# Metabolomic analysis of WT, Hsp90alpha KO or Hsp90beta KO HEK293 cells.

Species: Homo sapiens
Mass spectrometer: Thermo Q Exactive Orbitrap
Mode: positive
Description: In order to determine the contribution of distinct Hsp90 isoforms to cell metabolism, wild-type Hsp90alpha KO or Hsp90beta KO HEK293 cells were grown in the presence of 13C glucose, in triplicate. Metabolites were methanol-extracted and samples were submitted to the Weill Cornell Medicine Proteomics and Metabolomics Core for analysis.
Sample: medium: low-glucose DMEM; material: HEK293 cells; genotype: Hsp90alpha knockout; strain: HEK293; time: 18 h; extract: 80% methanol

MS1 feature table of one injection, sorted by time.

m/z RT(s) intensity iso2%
691.114 639 1.1e5 -
329.005 639 1.1e5 -
404.056 639 1.0e5 -
879.171 639 9.9e4 -
219.097 639 7.8e4 -
673.145 639 7.4e4 -
254.069 639 6.6e4 -
315.124 639 6.5e4 -
81.053 639 5.8e4 -
112.050 639 2.8e4 -
191.093 640 1.6e5 -
134.081 640 1.4e5 -
675.607 640 1.2e5 -
142.123 640 8.1e4 -
130.123 640 6.7e4 -
169.097 640 5.4e4 -
187.445 640 3.0e4 -
118.472 640 2.8e4 -
238.045 641 3.2e5 -
106.053 641 2.8e5 -
171.113 641 2.5e5 -
687.100 641 2.4e5 34
231.097 641 2.2e5 -
107.047 641 1.7e5 -
227.102 641 9.3e4 -
313.142 641 8.5e4 -
284.079 641 8.5e4 -
350.120 641 8.2e4 -
215.158 641 8.1e4 -
218.150 641 7.7e4 -
158.096 641 7.2e4 -
128.107 641 7.1e4 -
738.615 641 6.8e4 -
78.786 641 6.4e4 -
126.074 641 6.4e4 -
232.118 641 6.4e4 -
249.039 641 4.7e4 -
70.725 641 3.9e4 -
136.112 641 3.2e4 -
345.126 643 1.7e5 -
106.054 643 1.6e5 -
189.087 643 1.5e5 -
280.139 643 1.4e5 -
244.165 643 1.4e5 -
290.099 643 1.2e5 -
350.101 643 8.9e4 -
174.067 643 8.5e4 -
143.081 643 6.8e4 -
126.066 643 6.2e4 -
91.049 643 6.1e4 -
276.155 643 6.1e4 -
195.122 643 5.6e4 -
116.143 643 5.1e4 -
253.079 643 3.0e4 -
320.091 644 3.1e5 -
164.092 644 2.8e5 -
353.105 644 2.1e5 -
286.159 644 1.6e5 -
354.081 644 8.9e4 -
292.122 644 8.4e4 -
257.124 644 8.3e4 -
342.073 644 7.5e4 -
708.078 644 6.9e4 -
82.048 644 6.6e4 -
323.154 644 6.0e4 -
198.089 644 5.4e4 -
77.281 644 5.3e4 -
155.081 644 5.0e4 -
97.076 644 4.8e4 -
276.166 644 2.9e4 -
126.055 645 2.6e5 -
150.014 645 2.6e5 -
347.085 645 2.5e5 -
290.065 645 2.0e5 -
336.127 645 1.7e5 -
128.071 645 1.5e5 -
103.087 645 1.4e5 -
177.100 645 1.3e5 -
222.107 645 6.6e4 -
184.027 645 6.1e4 -
168.123 645 6.0e4 -
241.049 645 5.8e4 -
213.142 645 5.5e4 -
168.077 645 5.5e4 -
137.046 645 5.4e4 -
211.092 645 5.3e4 -
230.103 645 5.3e4 -
130.097 645 5.2e4 -
133.097 645 5.0e4 -
320.145 645 4.7e4 -
234.097 646 2.7e5 -
240.117 646 2.5e5 -
473.119 646 2.2e5 -
389.177 646 2.1e5 -
233.113 646 1.8e5 -
190.107 646 1.5e5 -
166.097 646 1.4e5 -
329.041 646 1.2e5 -
168.096 646 1.1e5 -
301.134 646 8.4e4 -
152.070 646 8.3e4 -
359.192 646 7.8e4 -
94.053 646 7.7e4 -
146.081 646 6.5e4 -
153.066 646 6.3e4 -
97.040 646 5.8e4 -
412.101 646 5.3e4 -
300.081 647 3.7e5 -
204.086 647 2.6e5 -
105.042 647 2.3e5 -
294.061 647 2.1e5 -
451.239 647 2.0e5 -
307.059 647 1.8e5 -
404.161 647 1.5e5 -
455.198 647 1.2e5 -
402.154 647 1.1e5 -
200.103 647 1.1e5 -
361.171 647 1.0e5 -
175.119 647 9.4e4 -
113.071 647 9.3e4 -
141.066 647 8.4e4 -
277.096 647 8.3e4 -
172.152 647 7.2e4 -
146.165 647 5.9e4 -
290.134 647 3.1e4 -
309.087 649 1.3e5 -
330.072 649 1.2e5 -
138.055 649 9.7e4 -
295.113 649 7.4e4 -
110.060 649 6.8e4 -
492.195 650 3.1e5 -
331.069 650 2.9e5 -
359.168 650 2.5e5 -
443.140 650 2.4e5 -
243.109 650 2.1e5 -
455.145 650 1.9e5 -
202.071 650 1.9e5 -
514.177 650 1.6e5 -
399.129 650 1.5e5 -
159.113 650 1.4e5 -
263.049 650 9.3e4 -
194.117 650 8.0e4 -
297.588 651 3.4e5 -
461.165 651 3.0e5 -
498.215 651 2.6e5 -
222.029 651 2.4e5 -
553.118 651 1.6e5 -
96.044 651 1.3e5 -
514.136 651 1.2e5 -
869.163 651 9.7e4 -
480.654 652 2.1e5 -
294.579 652 2.0e5 -
386.112 652 1.9e5 -
477.160 652 1.6e5 -
184.055 653 3.5e5 -
572.186 653 3.0e5 -
379.118 653 2.9e5 -
404.236 653 1.6e5 -
370.146 654 4.1e5 -
561.195 654 3.6e5 -
534.146 654 3.2e5 -
110.285 654 3.2e5 -
367.177 654 2.6e5 -
276.084 654 1.5e5 -
294.094 656 3.9e5 -
86.096 656 3.3e5 -
562.184 656 2.7e5 -
652.729 656 2.6e5 -
104.106 656 2.4e5 -
145.639 656 2.3e5 -
714.201 656 2.0e5 -
73.377 656 1.9e5 -
350.076 657 3.1e5 -
242.126 657 2.3e5 -
100.326 657 2.0e5 -
121.801 657 1.1e5 -
187.080 658 3.8e5 -
351.080 658 3.5e5 -
135.001 658 2.9e5 -
130.681 658 2.9e5 -
733.772 658 2.2e5 -
100.328 658 2.1e5 -
441.794 658 1.9e5 -
744.261 658 8.7e4 -
288.074 659 3.2e5 -
104.106 659 1.8e5 -
146.343 659 8.5e4 -
140.011 659 7.6e4 -
535.149 659 6.4e4 -
349.074 660 3.7e5 -
703.746 660 2.7e5 -
163.025 660 2.7e5 -
795.279 660 2.6e5 -
79.029 660 2.4e5 -
540.003 660 2.4e5 -
127.086 660 2.2e5 -
265.715 660 2.0e5 -
84.177 660 1.6e5 -
163.022 660 1.3e5 -
91.783 662 4.2e5 -
